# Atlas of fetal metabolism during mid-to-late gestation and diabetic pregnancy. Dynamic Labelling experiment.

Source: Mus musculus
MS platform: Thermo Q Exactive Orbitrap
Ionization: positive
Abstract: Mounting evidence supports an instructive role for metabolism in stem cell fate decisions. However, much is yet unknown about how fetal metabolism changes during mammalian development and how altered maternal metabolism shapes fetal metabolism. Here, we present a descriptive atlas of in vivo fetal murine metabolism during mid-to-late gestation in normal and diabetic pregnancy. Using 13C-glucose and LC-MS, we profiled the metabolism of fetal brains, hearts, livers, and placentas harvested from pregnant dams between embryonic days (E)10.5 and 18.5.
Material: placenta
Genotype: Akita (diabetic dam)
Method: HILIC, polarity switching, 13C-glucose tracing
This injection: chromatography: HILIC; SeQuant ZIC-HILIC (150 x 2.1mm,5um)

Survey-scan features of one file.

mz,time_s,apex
400.2430,120,4.3e4
353.2061,120,3.7e4
183.1013,120,3.6e4
116.0706,123,7.0e4
135.1013,123,6.6e4
136.0755,123,5.1e4
313.1746,123,4.9e4
130.1588,123,3.8e4
190.1070,126,8.0e4
219.1334,126,7.5e4
193.0945,126,6.7e4
124.1120,126,6.7e4
144.1017,126,5.5e4
160.1329,126,5.5e4
105.0337,126,4.9e4
223.1412,126,4.4e4
188.1754,126,4.4e4
158.0809,126,4.2e4
185.1282,126,4.1e4
138.1275,126,4.0e4
141.1132,126,4.0e4
194.1168,126,3.5e4
215.1386,126,3.4e4
139.0751,126,3.4e4
150.0581,126,3.4e4
174.0217,126,3.3e4
126.0913,126,2.9e4
199.1801,126,2.1e4
195.1225,126,2.1e4
130.0650,129,6.8e4
115.0948,129,2.7e4
217.1177,129,2.7e4
125.1072,129,2.4e4
322.2706,129,2.3e4
152.0470,129,1.7e4
146.1649,129,1.5e4
255.1446,129,1.5e4
292.0350,129,9.2e3
146.0598,132,2.1e4
112.0873,132,1.8e4
84.0812,132,1.3e4
124.0756,132,1.2e4
536.1628,132,8.0e3
283.2373,136,3.6e4
292.1567,136,7.6e3
144.9818,139,8.5e4
134.0809,139,2.7e4
220.1087,139,1.8e4
199.1688,139,1.4e4
120.0444,139,1.2e4
120.0555,139,1.2e4
240.0947,139,9.1e3
746.6020,139,7.3e3
143.0812,139,6.7e3
208.1539,142,4.3e4
112.1155,142,4.0e4
113.1091,142,1.9e4
252.0244,142,1.2e4
254.1014,142,1.1e4
213.0840,142,1.0e4
269.2214,142,9.6e3
226.0816,142,8.0e3
354.2838,142,6.8e3
663.4505,142,5.4e3
136.0615,146,5.7e4
274.9094,146,4.1e4
169.0605,146,2.9e4
112.1185,146,8.1e3
187.0961,146,6.9e3
86.0604,149,6.7e4
146.9799,149,3.3e4
161.0917,149,1.6e4
183.0735,149,1.5e4
121.9661,149,1.1e4
285.2888,149,6.8e3
103.9557,149,6.1e3
226.0888,149,5.7e3
112.1173,152,1.9e4
244.9319,152,9.2e3
130.0861,156,5.2e4
112.1080,156,4.0e4
125.0706,156,3.8e4
221.1691,156,3.2e4
290.8831,156,1.4e4
302.3042,156,1.2e4
356.8546,156,8.4e3
175.0473,159,5.8e4
127.0500,159,3.6e4
119.0603,159,3.0e4
220.1319,159,2.4e4
79.0416,159,2.1e4
80.0498,159,1.7e4
177.0654,159,1.3e4
266.9138,159,1.2e4
339.3438,159,1.1e4
128.1432,159,6.5e3
154.0971,159,6.0e3
158.0960,159,5.4e3
250.9994,159,4.0e3
123.0473,162,3.5e4
113.1092,162,2.6e4
123.0396,162,2.1e4
108.0445,162,1.4e4
96.0446,162,1.4e4
206.0807,162,1.1e4
115.0503,162,6.9e3
112.1249,162,6.4e3
420.3170,162,6.3e3
304.8984,162,6.1e3
81.0451,162,4.4e3
141.0655,166,7.2e4
170.0920,166,1.7e4
97.0399,166,1.1e4
127.1116,166,7.8e3
169.0575,166,7.7e3
314.1778,166,4.5e3
290.1584,166,4.4e3
124.0391,169,2.5e4
318.2989,169,2.3e4
193.1079,169,6.6e3
89.0713,169,6.0e3
362.0219,169,5.6e3
168.0651,173,4.2e4
150.0546,173,3.0e4
250.0925,173,2.0e4
147.0760,173,1.9e4
88.0219,176,7.6e4
254.1166,176,2.2e4
303.1985,176,2.1e4
280.1534,176,2.1e4
300.1796,176,1.6e4
122.0235,176,8.1e3
178.0528,176,7.3e3
187.0960,176,7.2e3
245.0946,176,6.5e3
227.1018,176,6.0e3
87.0556,176,5.9e3
174.1485,176,4.9e3
184.0964,179,5.4e4
171.0760,179,4.0e4
246.1136,179,2.5e4
182.0556,179,2.3e4
248.1274,179,1.8e4
220.1062,179,1.8e4
214.0637,179,1.0e4
72.0449,179,6.8e3
226.9037,179,5.1e3
176.0913,179,4.7e3
117.0697,179,4.2e3
105.1106,179,4.2e3
266.1377,182,9.0e4
244.1536,182,6.9e4
132.0653,182,5.1e4
95.0606,182,4.5e4
154.0607,182,2.0e4
324.0903,182,1.6e4
264.0809,182,1.5e4
212.1051,182,1.4e4
215.0478,182,1.4e4
255.1442,182,1.3e4
346.2209,182,1.1e4
180.0875,182,1.0e4
200.0912,182,9.7e3
146.1648,182,9.1e3
221.1152,182,7.9e3
218.1100,182,6.4e3
178.0893,182,5.9e3
175.1073,182,5.7e3
204.0861,182,5.5e3
116.0616,182,5.5e3
238.1066,182,5.4e3
308.8490,182,5.3e3
153.1382,182,5.3e3
151.0862,182,4.0e3
90.0553,186,6.0e4
258.0730,186,4.6e4
206.1171,186,2.8e4
188.0371,186,1.8e4
206.0476,186,1.2e4
174.0756,186,1.0e4
245.1171,186,7.4e3
80.9482,186,6.4e3
143.0393,186,5.7e3
140.9587,186,4.3e3
319.1639,189,2.8e4
310.1636,189,2.2e4
239.1018,189,2.0e4
192.0861,189,1.8e4
113.0709,189,1.5e4
288.1795,189,1.4e4
162.9974,189,1.4e4
283.1026,189,1.4e4
305.0845,189,1.3e4
321.0583,189,1.2e4
290.1951,189,1.1e4
126.0218,189,8.6e3
377.1440,189,8.4e3
108.0809,189,7.9e3
205.1178,189,7.0e3
234.9818,189,5.7e3
326.3767,189,5.6e3
197.1532,189,5.3e3
103.0868,189,5.2e3
276.1431,189,4.7e3
264.1254,189,4.5e3
211.9958,192,8.9e3
312.1290,192,7.6e3
292.0346,192,6.0e3
85.0764,192,5.9e3
96.9220,192,5.6e3
213.1592,192,4.7e3
631.8011,195,2.7e4
216.0657,195,5.8e3
220.1815,195,4.4e3
160.1328,199,3.2e4
113.0345,199,2.2e4
156.9980,199,9.1e3
302.1585,199,7.8e3
144.9926,199,6.2e3
253.0923,199,6.0e3
227.0283,199,6.0e3
113.1091,202,2.0e4
112.8956,205,7.0e3
120.0444,205,5.0e3
148.0752,205,4.2e3
160.9664,205,3.6e3
120.0655,208,2.2e4
257.1126,208,1.2e4
224.0730,208,7.5e3
156.0651,208,6.8e3
229.1175,208,5.4e3
135.0026,208,5.2e3
211.0528,208,3.9e3
256.1170,212,6.6e4
214.1432,212,9.9e3
252.0534,212,6.8e3
98.9844,212,5.9e3
115.0502,212,4.1e3
139.0498,215,3.3e4
328.0946,215,6.9e3
274.1638,218,5.2e4
319.1387,218,4.0e4
226.0680,218,6.6e3
121.0317,218,5.9e3
99.0806,218,3.8e3
150.1122,221,3.1e4
139.0420,221,2.0e4
164.0372,221,1.0e4
294.1534,221,9.0e3
296.0631,221,3.4e3
179.0480,225,6.7e4
162.0214,225,4.1e4
192.1013,225,3.3e4
125.0820,225,2.1e4
74.0605,225,1.6e4
330.0583,225,1.3e4
137.0587,225,1.1e4
232.1283,225,8.0e3
121.0283,225,7.5e3
116.0164,225,7.2e3
136.0479,228,4.0e4
131.0488,228,3.8e4
231.1072,228,3.6e4
241.0785,228,3.1e4
110.0714,228,2.6e4
158.1073,228,2.3e4
270.1114,228,1.9e4
206.1017,228,1.8e4
110.0602,228,1.5e4
152.0563,228,1.5e4
76.0397,228,1.5e4
114.0608,228,1.4e4
73.0653,228,1.2e4
310.1385,228,1.2e4
362.0841,228,1.1e4
100.0395,228,8.6e3
256.0959,228,7.4e3
327.0767,228,7.3e3
168.0649,228,7.1e3
354.2832,228,5.1e3
96.0794,228,4.3e3
209.0681,231,8.6e4
158.1099,231,7.6e4
107.0493,231,7.1e4
241.9971,231,6.0e4
115.0632,231,5.6e4
121.0779,231,5.4e4
146.1172,231,5.3e4
112.1081,231,4.1e4
193.0942,231,4.0e4
161.0916,231,3.9e4
144.0804,231,3.0e4
222.1068,231,2.7e4
212.0837,231,2.7e4
417.1962,231,2.6e4
121.0646,231,2.5e4
181.0522,231,2.4e4
291.0478,231,2.4e4
266.0156,231,2.3e4
154.0859,231,2.2e4
202.0705,231,2.2e4
212.0736,231,2.1e4
218.1270,231,2.0e4
188.0913,231,1.8e4
156.0765,231,1.6e4
105.0700,231,1.4e4
167.0691,231,1.2e4
325.1525,231,1.2e4
158.0960,231,1.1e4
115.0753,231,1.0e4
384.2193,231,1.0e4
204.0278,231,1.0e4
274.0911,231,9.1e3
153.1017,231,8.8e3
327.0066,231,8.5e3
117.1021,231,8.5e3
228.1224,231,8.4e3
422.1744,231,7.7e3
186.0869,231,7.5e3
227.1385,231,7.5e3
244.0887,231,6.9e3
87.0556,231,5.6e3
226.0814,234,7.8e4
187.1072,234,7.3e4
264.0371,234,4.5e4
217.1175,234,3.6e4
158.1260,234,3.2e4
159.0648,234,3.0e4
184.0601,234,2.7e4
267.1329,234,2.4e4
257.0524,234,2.2e4
115.0947,234,1.7e4
124.0868,234,1.5e4
191.1019,234,1.3e4
163.0415,234,9.9e3
158.1046,234,9.9e3
152.0816,234,6.6e3
149.0808,234,5.8e3
255.1330,237,5.1e4
152.0218,237,4.6e4
159.1143,237,3.6e4
336.0691,237,2.5e4
218.1491,237,2.2e4
246.1327,237,1.7e4
184.9195,237,1.4e4
218.1471,237,1.4e4
277.0938,237,9.5e3
160.0682,237,7.3e3
185.1532,237,6.5e3
229.1539,241,7.0e4
266.8646,241,2.7e4
189.0728,241,2.3e4
306.8570,241,1.8e4
250.8909,241,1.8e4
200.8933,241,1.6e4
132.0553,241,1.4e4
173.0917,241,1.2e4
322.8308,241,1.2e4
201.0864,241,1.2e4
248.0633,241,1.1e4
200.0483,241,8.2e3
312.1098,241,5.7e3
234.1844,241,4.5e3
141.0654,244,7.8e4
298.1134,244,2.8e4
146.9252,244,2.0e4
126.0660,244,1.9e4
601.3321,244,1.8e4
113.1090,244,1.8e4
167.0912,244,1.7e4
211.0681,244,1.1e4
205.0467,244,1.1e4
186.0755,244,1.0e4
109.0397,244,6.8e3
137.0398,248,7.2e4
143.1175,248,2.2e4
155.0447,248,1.9e4
277.1982,248,1.7e4
179.1256,248,9.4e3
230.2471,248,8.3e3
258.2782,248,7.7e3
189.0865,251,8.0e4
268.1395,251,5.9e4
196.0964,251,5.0e4
172.0598,251,4.5e4
148.0600,251,4.0e4
106.0495,251,3.0e4
110.0350,251,2.5e4
227.1130,251,2.5e4
280.1379,251,2.0e4
140.1066,251,1.7e4
158.0268,251,1.7e4
99.0442,251,1.6e4
215.0938,251,1.5e4
114.0550,251,1.5e4
262.1279,251,1.4e4
112.8958,251,1.3e4
113.1184,251,1.2e4
88.0396,251,9.7e3
88.0760,254,8.0e4
